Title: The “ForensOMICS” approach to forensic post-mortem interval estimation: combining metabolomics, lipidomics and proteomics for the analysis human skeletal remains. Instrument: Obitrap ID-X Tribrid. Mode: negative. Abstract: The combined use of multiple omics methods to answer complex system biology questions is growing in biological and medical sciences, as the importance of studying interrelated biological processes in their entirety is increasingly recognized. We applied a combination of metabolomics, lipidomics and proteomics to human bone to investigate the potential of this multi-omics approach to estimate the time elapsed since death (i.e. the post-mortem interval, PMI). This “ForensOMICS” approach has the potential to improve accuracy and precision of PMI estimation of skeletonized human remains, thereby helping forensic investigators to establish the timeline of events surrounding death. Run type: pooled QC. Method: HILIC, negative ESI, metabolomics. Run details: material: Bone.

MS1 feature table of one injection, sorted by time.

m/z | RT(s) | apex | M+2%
438.287 | 87 | 4.5e4 | -
368.081 | 89 | 2.1e5 | -
616.350 | 89 | 2.1e5 | 21
416.282 | 89 | 2.0e5 | -
421.297 | 89 | 1.6e5 | -
569.334 | 89 | 1.0e5 | 19
511.174 | 89 | 8.1e4 | 19
377.243 | 89 | 4.9e4 | -
600.373 | 89 | 4.8e4 | -
405.266 | 89 | 2.5e5 | -
403.287 | 89 | 2.0e5 | -
691.534 | 89 | 1.3e5 | 18
405.302 | 89 | 8.8e4 | -
420.321 | 89 | 6.4e4 | -
625.448 | 89 | 5.8e4 | -
421.278 | 89 | 5.4e4 | -
451.309 | 89 | 5.2e4 | -
730.436 | 89 | 5.2e4 | -
377.299 | 89 | 5.1e4 | -
377.248 | 89 | 4.5e4 | -
489.266 | 90 | 8.5e4 | -
473.290 | 90 | 6.9e4 | -
798.423 | 90 | 5.3e4 | -
632.202 | 90 | 4.9e4 | -
523.236 | 90 | 4.7e4 | -
684.337 | 91 | 2.4e5 | -
637.322 | 91 | 1.1e5 | -
370.074 | 91 | 1.1e5 | -
579.161 | 91 | 1.0e5 | -
487.305 | 91 | 8.9e4 | -
759.521 | 91 | 7.0e4 | -
537.114 | 91 | 5.0e4 | -
668.361 | 91 | 4.8e4 | -
709.360 | 91 | 4.8e4 | -
640.329 | 91 | 4.7e4 | -
473.253 | 91 | 2.3e5 | -
384.933 | 93 | 1.3e5 | -
1077.496 | 93 | 5.9e4 | -
368.245 | 94 | 1.2e5 | -
784.360 | 94 | 4.8e4 | -
1012.476 | 94 | 4.7e4 | -
364.966 | 95 | 6.9e4 | -
386.968 | 95 | 1.2e5 | -
699.319 | 95 | 9.6e4 | -
372.162 | 95 | 6.5e4 | -
828.390 | 95 | 5.7e4 | -
771.367 | 95 | 5.4e4 | -
370.242 | 95 | 5.2e4 | -
482.331 | 95 | 5.1e4 | -
434.989 | 95 | 4.7e4 | -
377.095 | 96 | 1.2e5 | -
925.443 | 96 | 9.3e4 | -
355.111 | 96 | 9.2e4 | -
357.115 | 96 | 5.4e4 | -
891.422 | 96 | 5.3e4 | -
694.535 | 97 | 9.0e4 | -
539.137 | 97 | 8.2e4 | -
426.964 | 97 | 7.7e4 | -
617.152 | 97 | 5.6e4 | -
439.282 | 97 | 5.1e4 | -
386.178 | 97 | 4.6e4 | -
684.337 | 97 | 1.6e5 | -
404.103 | 97 | 1.4e5 | -
473.198 | 97 | 8.6e4 | -
439.074 | 97 | 7.4e4 | -
359.131 | 97 | 5.2e4 | -
371.142 | 97 | 4.4e4 | -
529.225 | 98 | 9.9e4 | -
383.130 | 98 | 8.1e4 | -
375.125 | 98 | 6.7e4 | -
453.173 | 98 | 6.4e4 | -
736.363 | 98 | 6.0e4 | -
453.209 | 98 | 5.7e4 | -
798.426 | 98 | 5.5e4 | -
495.182 | 98 | 5.4e4 | -
1026.487 | 98 | 4.6e4 | -
720.368 | 98 | 4.5e4 | -
526.957 | 98 | 2.3e5 | -
569.338 | 98 | 2.1e5 | -
726.384 | 98 | 2.0e5 | -
612.298 | 98 | 1.7e5 | -
539.207 | 98 | 1.7e5 | -
437.178 | 98 | 1.5e5 | -
533.170 | 98 | 1.1e5 | -
604.222 | 98 | 1.1e5 | -
507.219 | 98 | 9.9e4 | -
579.161 | 98 | 9.7e4 | -
582.288 | 98 | 9.7e4 | -
638.275 | 98 | 7.7e4 | -
431.139 | 98 | 7.0e4 | -
445.168 | 98 | 6.9e4 | -
567.201 | 98 | 6.9e4 | -
479.188 | 98 | 6.7e4 | -
465.246 | 98 | 6.7e4 | -
695.242 | 98 | 6.5e4 | -
412.182 | 98 | 6.4e4 | -
667.308 | 98 | 6.4e4 | -
661.243 | 98 | 5.9e4 | -
621.298 | 98 | 5.8e4 | -
415.232 | 98 | 5.6e4 | -
752.355 | 98 | 5.4e4 | -
477.172 | 98 | 4.3e4 | -
357.053 | 99 | 2.5e5 | -
456.170 | 99 | 1.9e5 | -
581.217 | 99 | 1.6e5 | -
455.188 | 99 | 1.6e5 | -
481.204 | 99 | 1.5e5 | -
498.180 | 99 | 1.5e5 | -
553.223 | 99 | 1.5e5 | -
548.939 | 99 | 1.3e5 | -
541.223 | 99 | 1.2e5 | -
383.117 | 99 | 1.1e5 | -
498.943 | 99 | 1.0e5 | -
385.096 | 99 | 9.2e4 | -
468.169 | 99 | 8.0e4 | -
359.206 | 99 | 7.9e4 | -
710.313 | 99 | 7.9e4 | -
454.154 | 99 | 7.5e4 | -
659.290 | 99 | 7.3e4 | -
598.282 | 99 | 7.2e4 | -
638.240 | 99 | 7.1e4 | -
495.220 | 99 | 6.9e4 | -
484.252 | 99 | 6.4e4 | -
711.218 | 99 | 6.2e4 | -
385.221 | 99 | 6.1e4 | -
367.136 | 99 | 5.7e4 | -
637.294 | 99 | 5.6e4 | -
487.197 | 99 | 5.5e4 | -
709.314 | 99 | 5.1e4 | -
423.162 | 100 | 2.5e5 | -
355.074 | 100 | 2.4e5 | -
465.208 | 100 | 2.2e5 | -
423.198 | 100 | 2.0e5 | -
467.224 | 100 | 2.0e5 | -
484.164 | 100 | 1.8e5 | -
470.185 | 100 | 1.7e5 | -
411.112 | 100 | 1.6e5 | -
463.192 | 100 | 1.5e5 | -
567.238 | 100 | 1.5e5 | -
411.148 | 100 | 1.5e5 | -
593.255 | 100 | 1.5e5 | -
483.169 | 100 | 1.5e5 | -
372.101 | 100 | 1.3e5 | -
526.175 | 100 | 1.3e5 | -
555.238 | 100 | 1.2e5 | -
540.190 | 100 | 1.2e5 | -
509.235 | 100 | 1.1e5 | -
597.248 | 100 | 1.1e5 | -
485.236 | 100 | 1.0e5 | -
442.192 | 100 | 1.0e5 | -
496.165 | 100 | 9.8e4 | -
375.217 | 100 | 9.1e4 | -
640.291 | 100 | 8.8e4 | -
365.208 | 100 | 8.7e4 | -
542.206 | 100 | 8.6e4 | -
370.086 | 100 | 8.6e4 | -
612.262 | 100 | 8.6e4 | -
399.111 | 100 | 8.1e4 | -
693.208 | 100 | 8.1e4 | -
611.227 | 100 | 7.9e4 | -
540.278 | 100 | 7.9e4 | -
665.324 | 100 | 7.5e4 | -
668.285 | 100 | 7.3e4 | -
595.233 | 100 | 7.1e4 | -
525.230 | 100 | 7.1e4 | -
428.177 | 100 | 6.9e4 | -
564.277 | 100 | 6.7e4 | -
357.101 | 100 | 6.5e4 | -
524.159 | 100 | 6.2e4 | -
608.259 | 100 | 6.1e4 | -
419.167 | 100 | 5.8e4 | -
566.259 | 100 | 5.2e4 | -
580.272 | 100 | 5.1e4 | -
368.156 | 100 | 4.9e4 | -
425.214 | 100 | 2.4e5 | -
482.185 | 100 | 2.2e5 | -
512.196 | 100 | 2.2e5 | -
469.153 | 100 | 2.1e5 | -
524.195 | 100 | 2.1e5 | -
496.200 | 100 | 2.0e5 | -
421.215 | 100 | 1.9e5 | -
439.142 | 100 | 1.8e5 | -
386.116 | 100 | 1.6e5 | -
583.230 | 100 | 1.6e5 | -
457.153 | 100 | 1.5e5 | -
498.217 | 100 | 1.4e5 | -
455.174 | 100 | 1.4e5 | -
455.137 | 100 | 1.3e5 | -
499.326 | 100 | 1.2e5 | -
497.235 | 100 | 1.2e5 | -
569.216 | 100 | 1.1e5 | -
469.240 | 100 | 1.1e5 | -
493.240 | 100 | 1.1e5 | -
611.264 | 100 | 1.0e5 | -
429.159 | 100 | 1.0e5 | -
499.251 | 100 | 1.0e5 | -
513.229 | 100 | 9.8e4 | -
471.256 | 100 | 9.5e4 | -
384.101 | 100 | 9.3e4 | -
535.211 | 100 | 9.3e4 | -
569.255 | 100 | 9.1e4 | -
495.256 | 100 | 8.4e4 | -
666.269 | 100 | 8.1e4 | -
527.246 | 100 | 8.1e4 | -
745.239 | 100 | 7.9e4 | -
537.230 | 100 | 7.8e4 | -
468.207 | 100 | 7.6e4 | -
382.171 | 100 | 7.3e4 | -
384.187 | 100 | 7.2e4 | -
514.212 | 100 | 6.6e4 | -
581.252 | 100 | 5.6e4 | -
607.233 | 100 | 5.5e4 | -
679.340 | 100 | 5.3e4 | -
473.236 | 100 | 5.3e4 | -
686.341 | 100 | 5.2e4 | -
402.111 | 100 | 5.2e4 | -
487.251 | 100 | 5.0e4 | -
621.248 | 100 | 4.8e4 | -
353.145 | 100 | 4.7e4 | -
473.215 | 100 | 4.6e4 | -
635.413 | 100 | 4.4e4 | -
484.201 | 101 | 2.4e5 | -
526.209 | 101 | 2.0e5 | -
471.169 | 101 | 1.9e5 | -
453.158 | 101 | 1.8e5 | -
455.347 | 101 | 1.8e5 | -
536.234 | 101 | 1.8e5 | -
357.263 | 101 | 1.7e5 | -
400.132 | 101 | 1.6e5 | -
554.205 | 101 | 1.6e5 | -
510.217 | 101 | 1.6e5 | -
354.090 | 101 | 1.6e5 | -
427.229 | 101 | 1.5e5 | -
554.293 | 101 | 1.5e5 | -
511.250 | 101 | 1.5e5 | -
483.219 | 101 | 1.4e5 | -
377.232 | 101 | 1.4e5 | -
367.210 | 101 | 1.4e5 | -
456.207 | 101 | 1.3e5 | -
414.111 | 101 | 1.3e5 | -
425.164 | 101 | 1.3e5 | -
373.171 | 101 | 1.3e5 | -
743.205 | 101 | 1.3e5 | -
655.440 | 101 | 1.2e5 | -
434.179 | 101 | 1.1e5 | -
485.185 | 101 | 1.1e5 | -
426.197 | 101 | 1.1e5 | -
467.174 | 101 | 1.1e5 | -
398.116 | 101 | 1.1e5 | -
420.199 | 101 | 1.1e5 | -
371.242 | 101 | 1.0e5 | -
540.227 | 101 | 9.9e4 | -
568.272 | 101 | 9.8e4 | -
512.232 | 101 | 9.5e4 | -
479.224 | 101 | 9.4e4 | -
447.198 | 101 | 9.2e4 | -
539.245 | 101 | 9.1e4 | -
786.378 | 101 | 8.9e4 | -
490.228 | 101 | 8.3e4 | -
596.304 | 101 | 8.1e4 | -
414.198 | 101 | 7.7e4 | -
695.335 | 101 | 7.6e4 | -
547.251 | 101 | 7.4e4 | -
548.019 | 101 | 7.3e4 | -
583.270 | 101 | 7.3e4 | -
471.220 | 101 | 7.3e4 | -
518.223 | 101 | 7.2e4 | -
357.226 | 101 | 7.0e4 | -
368.106 | 101 | 6.9e4 | -
371.154 | 101 | 6.9e4 | -
570.288 | 101 | 6.8e4 | -
458.986 | 101 | 6.7e4 | -
606.323 | 101 | 6.4e4 | -
608.304 | 101 | 6.2e4 | -
653.326 | 101 | 6.1e4 | -
423.147 | 101 | 6.1e4 | -
358.122 | 101 | 5.7e4 | -
428.126 | 101 | 5.6e4 | -
571.235 | 101 | 5.5e4 | -
711.366 | 101 | 5.5e4 | -
388.131 | 101 | 5.2e4 | -
379.136 | 101 | 4.5e4 | -
444.971 | 101 | 2.5e5 | -
489.265 | 101 | 2.3e5 | -
427.179 | 101 | 2.2e5 | -
370.121 | 101 | 2.1e5 | -
654.107 | 101 | 1.6e5 | -
369.226 | 101 | 1.5e5 | -
410.203 | 101 | 1.4e5 | -
379.247 | 101 | 1.4e5 | -
382.121 | 101 | 1.4e5 | -
355.160 | 101 | 1.3e5 | -
541.261 | 101 | 1.2e5 | -
483.256 | 101 | 1.2e5 | -
525.266 | 101 | 1.2e5 | -
555.276 | 101 | 1.2e5 | -
637.430 | 101 | 1.2e5 | -
397.258 | 101 | 1.1e5 | -
382.208 | 101 | 1.1e5 | -
469.189 | 101 | 1.1e5 | -
553.260 | 101 | 1.0e5 | -
491.225 | 101 | 1.0e5 | -
538.211 | 101 | 1.0e5 | -
368.192 | 101 | 9.9e4 | -
381.263 | 101 | 9.9e4 | -
428.213 | 101 | 9.3e4 | -
363.142 | 101 | 9.2e4 | -
439.178 | 101 | 9.2e4 | -
470.223 | 101 | 9.1e4 | -
455.225 | 101 | 9.1e4 | -
452.213 | 101 | 8.7e4 | -
557.292 | 101 | 8.5e4 | -
414.148 | 101 | 8.3e4 | -
385.258 | 101 | 8.2e4 | -
594.288 | 101 | 8.0e4 | -
606.287 | 101 | 7.9e4 | -
393.227 | 101 | 7.3e4 | -
681.356 | 101 | 7.3e4 | -
482.223 | 101 | 7.2e4 | -
396.137 | 101 | 7.1e4 | -
624.298 | 101 | 6.7e4 | -
592.308 | 101 | 6.6e4 | -
367.161 | 101 | 6.6e4 | -
483.379 | 101 | 6.4e4 | -
355.210 | 101 | 6.2e4 | -
495.331 | 101 | 6.2e4 | -
468.226 | 101 | 6.2e4 | -
385.170 | 101 | 6.1e4 | -
408.223 | 101 | 6.0e4 | -
466.352 | 101 | 5.9e4 | -
572.302 | 101 | 5.7e4 | -
366.213 | 101 | 5.6e4 | -
595.273 | 101 | 5.6e4 | -
426.284 | 101 | 5.3e4 | -
655.342 | 101 | 5.2e4 | -
453.245 | 101 | 5.1e4 | -
508.199 | 101 | 5.0e4 | -
483.331 | 102 | 1.9e5 | -
380.975 | 102 | 1.7e5 | -
396.187 | 102 | 1.5e5 | -
639.445 | 102 | 1.4e5 | -
384.137 | 102 | 1.3e5 | -
634.317 | 102 | 9.5e4 | -
456.244 | 102 | 9.3e4 | -
441.195 | 102 | 9.1e4 | -
438.197 | 102 | 9.1e4 | -
567.275 | 102 | 7.8e4 | -
569.291 | 102 | 7.8e4 | -
652.329 | 102 | 7.5e4 | -
457.190 | 102 | 7.4e4 | -
370.258 | 102 | 7.4e4 | -
529.262 | 102 | 6.7e4 | -
497.394 | 102 | 1.9e5 | -
354.233 | 102 | 1.8e5 | -
440.213 | 102 | 1.4e5 | -
497.271 | 102 | 1.2e5 | -
454.229 | 102 | 1.1e5 | -
442.229 | 102 | 1.0e5 | -
543.277 | 102 | 8.1e4 | -
518.989 | 102 | 7.9e4 | -
501.266 | 102 | 7.8e4 | -
422.202 | 102 | 7.5e4 | -
392.975 | 102 | 7.5e4 | -
436.218 | 102 | 7.1e4 | -
494.969 | 102 | 7.0e4 | -
458.223 | 102 | 6.6e4 | -
551.282 | 102 | 6.2e4 | -
450.233 | 102 | 5.9e4 | -
377.285 | 102 | 5.5e4 | -
534.982 | 103 | 2.0e5 | -
359.222 | 103 | 1.5e5 | -
355.247 | 103 | 1.0e5 | -
397.275 | 103 | 8.7e4 | -
539.281 | 103 | 8.1e4 | -
370.171 | 103 | 7.9e4 | -
357.208 | 103 | 7.9e4 | -
396.223 | 103 | 6.5e4 | -
553.296 | 103 | 6.2e4 | -
356.143 | 103 | 5.8e4 | -
677.324 | 103 | 5.6e4 | -
379.226 | 103 | 5.2e4 | -
571.309 | 103 | 5.0e4 | -
361.150 | 103 | 4.9e4 | -
556.274 | 103 | 4.8e4 | -
466.228 | 103 | 4.5e4 | -
398.202 | 104 | 1.3e5 | -
803.068 | 104 | 1.1e5 | -
369.176 | 104 | 1.1e5 | -
562.955 | 104 | 1.0e5 | -
519.276 | 104 | 9.8e4 | -
395.242 | 104 | 8.8e4 | -
521.271 | 104 | 8.4e4 | -
353.181 | 104 | 8.0e4 | -
511.287 | 104 | 8.0e4 | -
397.207 | 104 | 7.7e4 | -
518.281 | 104 | 7.5e4 | -
375.165 | 104 | 7.2e4 | -
413.201 | 104 | 6.6e4 | -
399.186 | 104 | 6.4e4 | -
400.218 | 104 | 6.1e4 | -
